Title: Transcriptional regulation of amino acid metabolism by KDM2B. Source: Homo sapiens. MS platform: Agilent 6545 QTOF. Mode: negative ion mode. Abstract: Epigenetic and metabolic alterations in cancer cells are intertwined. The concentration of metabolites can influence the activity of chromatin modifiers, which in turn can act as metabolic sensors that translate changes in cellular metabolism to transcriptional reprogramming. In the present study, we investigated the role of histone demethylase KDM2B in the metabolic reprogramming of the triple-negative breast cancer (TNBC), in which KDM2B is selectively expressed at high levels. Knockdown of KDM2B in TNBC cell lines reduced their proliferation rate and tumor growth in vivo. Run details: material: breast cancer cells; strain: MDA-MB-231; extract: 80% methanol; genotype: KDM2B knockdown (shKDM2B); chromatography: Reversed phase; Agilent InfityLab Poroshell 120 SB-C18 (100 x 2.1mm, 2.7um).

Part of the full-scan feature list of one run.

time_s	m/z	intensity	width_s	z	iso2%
793	160.975	5.7e4	6	-	-
794	457.031	9.0e4	41	-	-
794	329.234	8.5e4	8	1	-
794	517.031	8.2e4	8	-	-
794	162.982	5.3e4	15	-	-
794	605.025	4.3e4	43	-	-
794	376.985	1.1e5	11	1	-
794	545.026	1.1e5	99	-	-
794	577.031	9.5e4	106	-	-
794	429.017	8.8e4	5	-	-
796	285.171	1.2e5	4	1	-
796	375.007	9.6e4	9	-	-
796	271.192	8.7e4	6	1	-
796	415.235	4.2e4	5	-	-
796	348.060	4.1e4	81	-	-
797	268.985	6.4e4	10	-	-
797	298.994	5.9e4	8	-	-
797	429.036	9.2e4	6	-	-
798	333.078	3.5e5	5	-	-
798	283.101	2.0e5	7	1	-
798	339.007	8.6e4	12	-	-
798	393.063	2.0e5	4	1	-
798	251.126	8.5e4	2	-	-
799	485.025	1.0e5	9	1	-
799	897.517	4.0e4	4	-	-
800	481.013	1.1e5	5	-	-
800	396.992	1.0e5	5	-	-
800	377.004	9.4e4	14	-	-
800	331.000	8.0e4	8	-	-
800	488.023	4.8e4	67	-	-
801	348.088	2.8e5	4	-	-
801	394.094	5.5e4	3	-	-
801	641.046	4.9e4	56	1	45
801	573.057	4.6e4	6	-	-
801	311.012	4.6e4	10	-	-
801	238.037	3.8e4	116	-	-
802	187.133	2.7e5	4	-	-
802	301.166	1.5e5	5	1	-
802	287.186	4.3e4	11	-	-
802	581.027	3.9e4	6	-	-
802	96.968	3.2e5	238	-	-
802	285.207	1.1e5	12	-	-
802	527.035	9.5e4	17	-	-
803	243.160	2.2e5	7	1	-
803	549.038	5.7e4	11	-	-
804	266.115	2.2e5	5	1	-
804	329.176	1.0e5	3	-	-
804	393.016	8.0e4	10	-	-
804	269.139	5.7e4	5	-	-
804	223.133	3.8e4	5	-	-
804	477.018	1.1e5	80	-	-
804	245.002	6.3e4	4	-	-
804	470.033	4.6e4	26	-	-
805	397.011	9.8e4	7	-	-
805	227.128	5.2e4	4	-	-
806	302.987	6.4e4	4	-	-
806	415.002	1.1e5	70	-	-
806	283.192	6.8e4	8	1	-
807	374.989	1.2e5	6	-	-
807	338.989	9.4e4	15	-	-
807	498.290	4.1e4	5	1	-
808	481.031	1.3e5	7	-	-
808	381.017	9.9e4	39	-	-
808	289.073	4.9e4	4	-	-
808	301.202	4.6e4	13	-	-
808	439.002	1.1e5	145	-	-
808	495.008	9.0e4	36	-	-
808	609.039	6.5e4	82	-	-
808	581.005	6.2e4	45	-	-
808	627.027	5.6e4	67	-	-
808	162.982	5.3e4	8	-	-
808	238.995	3.7e4	4	-	-
809	529.031	1.3e5	107	-	-
809	543.047	1.0e5	81	-	-
809	509.024	9.5e4	67	-	-
809	163.039	5.7e4	22	-	-
809	322.993	1.4e5	25	-	-
809	332.998	9.0e4	32	-	-
809	463.003	9.0e4	24	-	-
809	278.052	3.6e4	11	-	-
810	428.998	1.1e5	8	-	-
810	413.005	9.5e4	103	-	-
810	559.041	8.0e4	96	-	-
810	213.149	7.7e4	6	-	-
810	525.018	7.4e4	14	-	-
810	573.039	5.5e4	6	-	-
810	287.151	5.2e4	5	-	-
810	329.234	5.2e4	9	-	-
810	355.020	1.8e5	33	-	-
810	471.008	1.3e5	125	-	-
810	396.992	1.0e5	11	-	-
810	527.014	7.9e4	4	-	-
810	349.056	6.7e4	9	-	-
810	195.138	5.8e4	5	-	-
810	575.055	5.6e4	14	-	-
810	573.019	4.7e4	16	-	-
811	621.039	5.1e4	74	-	-
811	607.024	4.8e4	47	-	-
811	269.002	4.3e4	31	-	-
812	325.148	1.4e5	11	-	-
